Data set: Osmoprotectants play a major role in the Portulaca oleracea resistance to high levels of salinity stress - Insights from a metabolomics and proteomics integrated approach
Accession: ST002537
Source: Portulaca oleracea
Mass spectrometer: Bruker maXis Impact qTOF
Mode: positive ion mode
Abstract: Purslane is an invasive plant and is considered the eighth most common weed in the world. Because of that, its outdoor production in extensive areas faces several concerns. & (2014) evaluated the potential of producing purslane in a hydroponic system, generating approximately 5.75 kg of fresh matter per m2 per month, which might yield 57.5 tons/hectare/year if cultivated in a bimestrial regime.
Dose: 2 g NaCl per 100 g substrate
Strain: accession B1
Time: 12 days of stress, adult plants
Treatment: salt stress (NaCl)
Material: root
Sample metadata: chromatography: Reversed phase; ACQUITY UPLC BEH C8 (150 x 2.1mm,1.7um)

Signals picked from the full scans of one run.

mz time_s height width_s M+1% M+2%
98.5 949 1.8e3 7 - -
100.5 949 1.4e3 8 - -
445.3 949 2.2e3 4 - -
702.5 949 2.2e3 23 - -
107.1 949 2.0e3 4 - -
144.0 949 2.0e3 60 - -
489.3 949 1.7e3 6 - -
447.3 950 1.7e3 3 - -
783.5 950 1.5e3 3 - -
325.3 950 1.2e3 3 - -
403.2 950 2.0e3 4 - -
585.4 950 2.0e3 17 - -
393.3 951 1.6e3 4 - -
371.2 951 1.7e3 9 - -
268.3 952 1.6e3 4 - -
636.0 953 1.9e3 16 - -
679.4 953 2.0e3 12 - -
707.5 953 1.7e3 15 - -
141.1 953 1.4e3 3 - -
488.4 953 2.3e3 14 - -
483.4 953 2.3e3 15 - -
551.9 953 1.8e3 15 - -
580.4 953 1.2e3 3 - -
370.3 954 2.3e3 6 - -
494.6 954 1.6e3 7 - -
226.2 954 1.5e3 7 - -
628.2 954 1.4e3 5 - -
640.4 954 1.4e3 2 - -
751.5 954 1.2e3 3 - -
549.4 954 1.5e3 7 - -
323.1 954 1.7e3 7 - -
98.5 954 1.4e3 4 - -
435.3 954 1.2e3 5 - -
327.2 955 1.4e3 5 - -
638.4 955 1.8e3 12 - -
383.3 955 1.6e3 8 - -
530.4 956 1.6e3 8 - -
636.0 956 1.3e3 4 - -
393.3 957 2.2e3 2 - -
548.4 957 1.5e3 2 - -
503.3 958 2.5e3 27 - -
160.0 958 1.4e3 3 - -
459.3 958 2.2e3 25 - -
532.4 958 2.2e3 7 - -
439.4 958 2.0e3 17 - -
723.0 958 1.4e3 4 - -
546.4 958 1.1e3 4 - -
147.0 958 1.3e3 5 - -
465.4 959 2.0e3 29 - -
393.3 959 1.9e3 2 - -
422.4 959 1.3e3 5 - -
590.4 959 1.2e3 6 - -
548.4 959 1.5e3 5 - -
510.3 959 1.7e3 10 - -
325.3 959 1.3e3 4 - -
642.5 960 1.8e3 5 - -
245.2 960 2.1e3 6 - -
508.4 960 1.8e3 8 - -
647.4 960 1.5e3 4 - -
551.6 960 1.6e3 7 - -
109.5 960 1.5e3 5 - -
393.3 961 1.7e3 2 - -
445.3 961 1.3e3 3 - -
439.4 961 2.0e3 17 - -
580.4 961 2.3e3 18 - -
518.3 962 1.7e3 4 - -
162.0 962 1.6e3 10 - -
160.0 962 1.4e3 6 - -
576.4 962 1.3e3 6 - -
483.4 962 2.1e3 3 - -
507.9 962 2.1e3 18 - -
523.6 962 1.5e3 6 - -
722.5 962 2.0e3 61 - -
702.5 962 1.8e3 6 - -
560.4 962 1.5e3 2 - -
554.4 963 2.4e3 5 - -
289.1 963 1.2e3 3 - -
393.3 963 2.1e3 4 - -
510.4 963 1.2e3 2 - -
385.3 963 2.4e3 3 - -
371.2 963 2.3e3 2 - -
515.4 963 1.7e3 5 - -
540.4 963 1.6e3 13 - -
91.0 963 1.5e3 3 - -
663.5 964 2.2e3 8 - -
693.5 964 1.7e3 6 - -
407.3 964 1.4e3 4 - -
488.4 964 2.3e3 5 - -
532.4 964 1.9e3 10 - -
385.3 965 2.4e3 2 - -
250.2 965 2.1e3 52 - -
590.4 965 1.5e3 4 - -
483.4 965 2.5e3 9 - -
393.3 965 1.8e3 3 - -
477.8 965 1.2e3 2 - -
239.1 966 2.4e3 15 - -
582.4 966 1.5e3 9 - -
488.4 966 1.9e3 4 - -
485.9 966 1.7e3 10 - -
89.0 966 1.6e3 3 - -
656.5 966 1.5e3 5 - -
427.2 966 1.4e3 2 - -
98.5 967 1.6e3 11 - -
91.0 967 1.5e3 7 - -
725.5 967 2.1e3 49 - -
283.2 967 1.4e3 4 - -
577.9 967 1.7e3 11 - -
551.6 967 1.5e3 3 - -
545.4 967 1.3e3 3 - -
339.3 968 2.2e3 10 - -
694.0 968 1.7e3 4 - -
501.4 968 1.6e3 8 - -
385.3 969 1.9e3 4 - -
612.5 969 1.6e3 6 - -
594.9 969 1.4e3 2 - -
106.0 970 1.6e3 4 - -
385.2 970 1.9e3 11 - -
546.4 970 1.5e3 4 - -
488.4 971 1.7e3 11 - -
393.3 971 2.3e3 7 - -
751.5 971 1.7e3 13 - -
469.3 971 1.9e3 13 - -
394.4 971 1.8e3 5 - -
339.3 972 2.0e3 28 - -
698.5 972 1.2e3 1 - -
723.0 972 1.8e3 6 - -
147.0 972 1.5e3 3 - -
754.0 973 2.2e3 61 - -
339.3 973 1.8e3 5 - -
551.6 973 1.6e3 4 - -
100.5 973 1.2e3 4 - -
752.0 974 1.4e3 3 - -
663.5 974 1.4e3 4 - -
477.8 974 1.4e3 3 - -
485.4 974 1.6e3 5 - -
375.3 974 1.4e3 5 - -
393.3 975 2.1e3 7 - -
457.3 975 1.8e3 11 - -
610.2 975 1.2e3 3 - -
385.3 975 1.9e3 3 - -
441.3 975 1.8e3 8 - -
591.4 976 1.5e3 3 - -
408.3 976 1.7e3 3 - -
100.1 976 1.3e3 2 - -
547.4 977 1.6e3 5 - -
160.0 977 1.2e3 3 - -
751.5 977 1.3e3 3 - -
325.3 977 1.2e3 2 - -
754.5 977 1.6e3 2 - -
426.3 978 2.1e3 3 - -
483.4 978 1.8e3 4 - -
401.2 978 1.3e3 6 - -
371.3 979 2.3e3 16 - -
694.0 979 1.9e3 25 - -
394.4 979 1.3e3 2 - -
347.3 979 1.2e3 2 - -
96.0 980 2.5e3 58 - -
421.4 980 2.4e3 6 - -
393.3 980 2.2e3 5 - -
385.3 980 1.7e3 3 - -
150.1 980 1.4e3 5 - -
494.6 981 1.9e3 43 - -
393.3 981 1.8e3 3 - -
551.6 981 1.3e3 8 - -
725.0 982 2.5e3 49 - -
723.0 982 1.7e3 11 - -
523.6 982 1.2e3 2 - -
297.2 983 1.4e3 6 - -
256.3 984 2.3e3 5 - -
81.0 984 1.7e3 6 - -
289.1 984 1.4e3 3 - -
150.1 985 1.3e3 3 - -
162.0 985 1.4e3 11 - -
385.3 986 1.7e3 5 - -
401.2 986 1.3e3 3 - -
614.5 987 1.3e3 3 - -
160.0 987 1.8e3 22 - -
91.0 988 1.7e3 18 - -
438.4 988 1.3e3 3 - -
751.5 989 1.6e3 20 - -
429.3 989 1.1e3 3 - -
754.5 990 1.6e3 8 - -
195.1 990 1.2e3 4 - -
385.2 990 1.5e3 10 - -
531.4 990 1.3e3 2 - -
375.3 990 2.5e3 13 - -
391.3 990 2.2e3 7 - -
279.2 990 1.6e3 6 - -
113.1 990 1.6e3 3 - -
457.3 993 1.9e3 22 - -
245.1 993 1.4e3 2 - -
284.3 993 2.4e3 12 - -
129.1 993 1.8e3 8 - -
429.3 994 1.4e3 5 - -
327.2 994 1.2e3 3 - -
301.1 995 1.3e3 3 - -
147.0 995 1.6e3 3 - -
98.0 995 1.2e3 3 - -
693.5 995 2.3e3 40 - -
575.1 995 1.6e3 4 - -
91.0 995 1.4e3 2 - -
640.5 996 1.8e3 6 - -
162.0 996 1.4e3 11 - -
540.4 996 1.3e3 3 - -
610.2 996 1.2e3 2 - -
150.1 996 1.5e3 5 - -
496.4 996 1.4e3 2 - -
410.3 997 2.1e3 11 - -
754.5 997 1.8e3 18 - -
684.6 997 1.5e3 4 - -
452.4 997 1.3e3 4 - -
385.3 997 1.6e3 6 - -
501.4 997 1.4e3 8 - -
239.1 997 1.1e3 4 - -
241.2 998 2.1e3 9 - -
694.0 998 1.5e3 2 - -
195.1 998 2.2e3 17 - -
98.0 999 1.4e3 6 - -
147.0 999 1.7e3 8 - -
596.5 1001 1.5e3 4 - -
722.5 1001 1.5e3 2 - -
511.2 1002 1.1e3 3 - -
645.5 1002 1.4e3 5 - -
606.4 1003 2.1e3 12 - -
211.0 1003 1.8e3 6 - -
193.0 1003 1.7e3 6 - -
640.5 1003 1.6e3 9 - -
113.1 1003 1.3e3 5 - -
81.0 1003 1.3e3 2 - -
469.4 1004 1.2e3 2 - -
473.2 1004 2.3e3 10 - -
150.1 1004 1.7e3 6 - -
391.3 1004 1.5e3 5 - -
665.0 1005 1.3e3 6 - -
596.5 1005 1.7e3 4 - -
610.1 1005 1.4e3 6 - -
611.3 1005 1.2e3 2 - -
385.3 1005 1.1e3 5 - -
664.5 1005 1.9e3 13 - -
480.2 1006 2.2e3 11 - -
496.3 1006 1.6e3 9 - -
494.6 1006 1.7e3 4 - -
606.9 1006 1.4e3 2 - -
482.4 1007 1.6e3 6 - -
385.2 1007 1.4e3 2 - -
601.5 1007 1.4e3 4 - -
429.3 1008 1.3e3 2 - -
245.0 1008 2.0e3 9 - -
250.2 1009 1.8e3 14 - -
357.1 1009 2.2e3 6 - -
531.4 1009 1.6e3 6 - -
458.4 1009 1.3e3 5 - -
557.4 1010 2.0e3 14 - -
756.5 1010 1.8e3 5 - -
469.3 1010 1.5e3 6 - -
383.2 1010 1.2e3 4 - -
341.3 1010 1.7e3 15 - -
507.1 1011 2.0e3 4 - -
367.1 1011 2.0e3 7 - -
547.2 1011 1.7e3 13 - -
727.5 1011 1.6e3 6 - -
301.1 1011 1.6e3 3 - -
349.2 1011 2.0e3 68 - -
430.9 1011 1.9e3 3 - -
81.0 1011 1.8e3 3 - -
372.2 1011 1.8e3 9 - -
294.9 1011 1.7e3 3 - -
339.3 1011 1.6e3 11 - -
699.0 1011 1.4e3 4 - -
385.2 1011 1.5e3 3 - -
670.4 1012 1.3e3 3 - -
523.1 1012 1.6e3 7 - -
757.0 1013 1.8e3 4 - -
310.9 1013 1.9e3 5 - -
612.4 1013 1.6e3 4 - -
103.1 1014 2.4e3 11 - -
469.4 1014 1.9e3 8 - -
610.1 1014 1.7e3 8 - -
261.1 1014 2.3e3 8 - -
539.2 1014 1.7e3 3 - -
523.4 1014 1.6e3 4 - -
677.9 1014 1.5e3 4 - -
232.9 1014 2.3e3 8 - -
677.4 1014 2.1e3 6 - -
501.4 1014 2.0e3 9 - -
725.0 1014 1.6e3 17 - -
668.0 1014 1.4e3 3 - -
409.3 1015 1.7e3 4 - -
150.1 1015 1.3e3 8 - -
617.4 1016 1.9e3 6 - -
122.1 1016 1.7e3 6 - -
383.1 1016 1.6e3 8 - -
172.1 1016 2.3e3 8 - -
248.9 1016 2.1e3 6 - -
304.3 1016 1.4e3 3 - -
619.9 1017 1.6e3 8 - -
561.4 1017 1.6e3 3 - -
540.4 1017 1.5e3 3 - -
371.3 1017 1.4e3 4 - -
494.6 1017 2.4e3 13 - -
494.8 1017 2.4e3 5 - -
206.9 1018 2.3e3 5 - -
342.9 1018 2.2e3 6 - -
558.1 1018 1.9e3 8 - -
517.4 1018 1.6e3 5 - -
616.9 1018 2.1e3 9 - -
429.3 1018 2.3e3 7 - -
426.8 1018 2.1e3 4 - -
559.1 1018 1.8e3 6 - -
674.9 1019 2.0e3 7 - -
265.1 1019 2.0e3 5 - -
473.3 1019 1.9e3 6 - -
496.4 1019 1.8e3 5 - -
780.6 1019 1.4e3 3 - -
606.9 1019 2.2e3 7 - -
347.3 1019 1.8e3 6 - -
195.1 1019 1.8e3 8 - -
523.6 1019 1.8e3 7 - -
551.6 1019 1.5e3 8 - -
610.1 1019 1.5e3 2 - -
266.8 1019 1.8e3 4 - -
809.6 1019 1.6e3 2 - -
452.4 1019 1.4e3 3 - -
752.0 1019 1.4e3 3 - -
455.1 1020 2.3e3 13 - -
751.5 1020 2.2e3 4 - -
399.3 1020 1.9e3 5 - -
373.1 1020 1.6e3 2 - -
246.1 1021 2.5e3 3 - -
365.2 1021 1.5e3 3 - -
393.3 1021 1.3e3 2 - -
469.8 1022 2.3e3 1 - -
244.9 1022 1.8e3 2 - -
286.9 1022 2.3e3 2 - -
297.9 1022 2.2e3 4 - -
212.1 1022 1.9e3 3 - -
283.9 1022 2.4e3 2 - -
250.9 1022 2.3e3 1 - -
79.5 1022 2.1e3 3 - -
313.9 1022 2.0e3 1 - -
222.1 1022 1.9e3 1 - -
138.0 1022 1.9e3 3 - -
130.0 1022 1.8e3 7 - -
285.9 1022 1.3e3 2 - -
161.0 1023 2.3e3 9 - -
331.9 1023 2.1e3 3 - -
204.0 1023 2.1e3 11 - -
102.9 1023 2.0e3 1 - -
299.9 1023 1.9e3 4 - -
266.9 1023 1.7e3 2 - -
273.9 1023 1.7e3 3 - -
116.5 1023 2.5e3 3 - -
184.0 1023 2.5e3 21 - -
120.0 1023 2.4e3 3 - -
92.9 1023 2.2e3 3 - -
80.5 1023 2.2e3 2 - -
115.5 1023 1.7e3 3 - -
174.0 1023 1.7e3 7 - -
120.5 1023 1.6e3 2 - -
147.0 1024 2.2e3 7 - -
159.9 1024 2.0e3 4 - -
278.9 1024 1.9e3 4 - -
179.0 1024 2.5e3 4 - -
131.0 1024 1.6e3 3 - -
178.0 1024 2.4e3 2 - -
200.0 1024 2.3e3 12 - -
259.9 1024 1.3e3 1 - -
197.0 1025 2.3e3 5 - -
300.9 1025 1.8e3 3 - -
253.0 1025 1.4e3 4 - -
318.9 1025 2.0e3 7 - -
102.9 1025 1.3e3 4 - -
77.0 1026 2.0e3 6 - -
271.9 1026 1.6e3 5 - -
175.0 1026 1.3e3 2 - -
190.0 1027 1.5e3 5 - -
158.0 1027 2.1e3 12 - -
282.9 1028 1.8e3 9 - -
277.9 1028 1.4e3 5 - -
151.9 1029 1.9e3 6 - -
167.0 1029 1.6e3 2 - -
161.0 1029 1.7e3 4 - -
277.9 1029 1.4e3 3 - -
313.9 1029 1.3e3 2 - -
225.1 1030 1.9e3 10 - -
258.9 1030 1.7e3 7 - -
323.9 1030 1.6e3 5 - -
172.0 1030 2.4e3 7 - -
275.9 1031 2.0e3 9 - -
426.8 1031 1.7e3 5 - -
338.0 1032 2.5e3 8 - -
200.0 1032 2.5e3 11 - -
213.9 1032 1.2e3 3 - -
177.0 1032 2.5e3 13 - -
104.5 1032 2.4e3 16 - -
145.5 1032 1.6e3 6 - -
231.9 1032 1.5e3 2 - -
471.8 1032 1.8e3 5 - -
115.0 1032 1.7e3 5 - -
77.0 1033 1.6e3 2 - -
